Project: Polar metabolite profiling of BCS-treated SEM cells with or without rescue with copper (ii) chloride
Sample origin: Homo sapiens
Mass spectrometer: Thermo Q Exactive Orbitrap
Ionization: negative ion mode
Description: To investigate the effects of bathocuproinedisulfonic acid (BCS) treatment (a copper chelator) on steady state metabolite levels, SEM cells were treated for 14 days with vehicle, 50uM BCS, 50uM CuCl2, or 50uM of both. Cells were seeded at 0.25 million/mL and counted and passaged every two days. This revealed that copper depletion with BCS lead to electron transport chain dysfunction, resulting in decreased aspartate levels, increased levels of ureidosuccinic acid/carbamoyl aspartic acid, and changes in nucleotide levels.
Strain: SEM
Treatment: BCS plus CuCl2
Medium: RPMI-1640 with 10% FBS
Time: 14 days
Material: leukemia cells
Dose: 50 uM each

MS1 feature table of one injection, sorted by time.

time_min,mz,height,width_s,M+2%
2.08,555.225,2.6e5,10,-
2.08,173.118,2.6e5,10,-
2.08,303.948,2.4e5,7,-
2.08,155.108,2.2e5,24,-
2.08,229.959,1.6e5,14,-
2.08,341.197,1.5e5,13,-
2.08,311.093,1.5e5,7,-
2.08,282.021,1.4e5,9,-
2.08,74.007,1.3e5,6,-
2.08,125.097,1.3e5,9,-
2.08,247.055,1.3e5,6,-
2.08,348.191,1.0e5,10,-
2.08,249.047,1.0e5,6,-
2.10,575.950,1.5e5,11,-
2.11,163.113,3.5e5,103,-
2.11,221.046,2.6e5,7,-
2.11,482.254,2.6e5,15,-
2.11,362.958,2.1e5,7,-
2.11,850.616,2.0e5,40,-
2.11,221.082,1.9e5,10,-
2.11,298.076,1.5e5,7,-
2.11,283.155,1.2e5,16,-
2.11,135.045,1.0e5,10,-
2.11,256.029,1.0e5,6,-
2.13,329.176,1.1e6,7,-
2.13,329.140,4.1e5,9,-
2.13,344.027,2.7e5,7,-
2.13,483.261,1.1e5,13,-
2.13,214.018,7.7e5,7,-
2.13,329.234,7.7e5,8,-
2.13,744.558,6.2e5,41,-
2.13,168.984,5.2e5,7,-
2.13,556.327,3.9e5,9,-
2.13,184.020,3.7e5,6,-
2.13,347.187,3.6e5,25,-
2.13,169.087,3.3e5,16,-
2.13,215.997,3.2e5,6,-
2.13,141.092,3.1e5,15,-
2.13,185.987,3.1e5,7,-
2.13,209.046,2.3e5,9,-
2.13,363.182,2.3e5,19,-
2.13,471.069,2.2e5,8,-
2.13,170.986,1.9e5,7,-
2.13,225.113,1.9e5,10,-
2.13,155.072,1.8e5,34,-
2.13,497.182,1.8e5,7,-
2.13,249.077,1.4e5,7,-
2.13,557.241,1.3e5,9,-
2.13,463.064,1.2e5,12,-
2.13,263.023,1.1e5,7,-
2.13,113.061,1.1e5,40,-
2.13,309.062,1.1e5,9,-
2.13,273.150,1.0e5,10,-
2.13,381.192,1.0e5,13,-
2.13,241.108,9.7e4,22,-
2.13,436.125,9.6e4,7,-
2.15,465.019,1.8e5,8,-
2.15,389.126,1.3e5,12,-
2.16,197.996,1.2e6,9,-
2.16,224.039,4.6e5,7,-
2.16,199.994,3.6e5,9,-
2.16,154.006,2.7e5,9,-
2.16,185.118,2.6e5,21,-
2.16,289.145,2.4e5,11,-
2.16,136.017,1.6e5,12,-
2.16,693.261,1.5e5,11,-
2.16,315.161,1.4e5,9,-
2.16,307.112,1.3e5,6,-
2.16,99.045,1.3e5,6,-
2.16,213.077,1.2e5,18,-
2.16,291.124,1.1e5,13,-
2.16,513.177,1.1e5,12,-
2.16,179.071,1.0e5,9,-
2.16,139.077,9.5e4,9,-
2.18,268.029,2.1e5,7,-
2.18,349.992,1.4e5,7,-
2.18,393.982,1.4e6,8,-
2.18,361.166,7.6e5,9,-
2.18,275.165,3.4e5,9,-
2.18,136.040,2.2e5,9,-
2.18,225.992,1.2e5,7,-
2.20,233.039,1.5e5,10,-
2.20,489.026,1.3e5,9,-
2.21,195.030,1.6e6,9,-
2.21,182.038,8.2e5,9,-
2.21,571.220,5.4e5,10,-
2.21,448.307,4.9e5,7,-
2.21,184.035,2.4e5,7,-
2.21,289.932,2.4e5,9,-
2.21,184.017,2.2e5,7,-
2.21,517.989,2.2e5,12,-
2.21,187.007,1.7e5,9,-
2.21,527.007,1.7e5,10,-
2.21,197.009,1.6e5,6,-
2.21,343.119,1.4e5,18,-
2.21,335.041,1.2e5,7,-
2.21,438.992,1.2e5,12,-
2.21,521.994,9.6e4,9,-
2.23,297.062,8.8e5,7,-
2.23,251.997,2.7e5,6,-
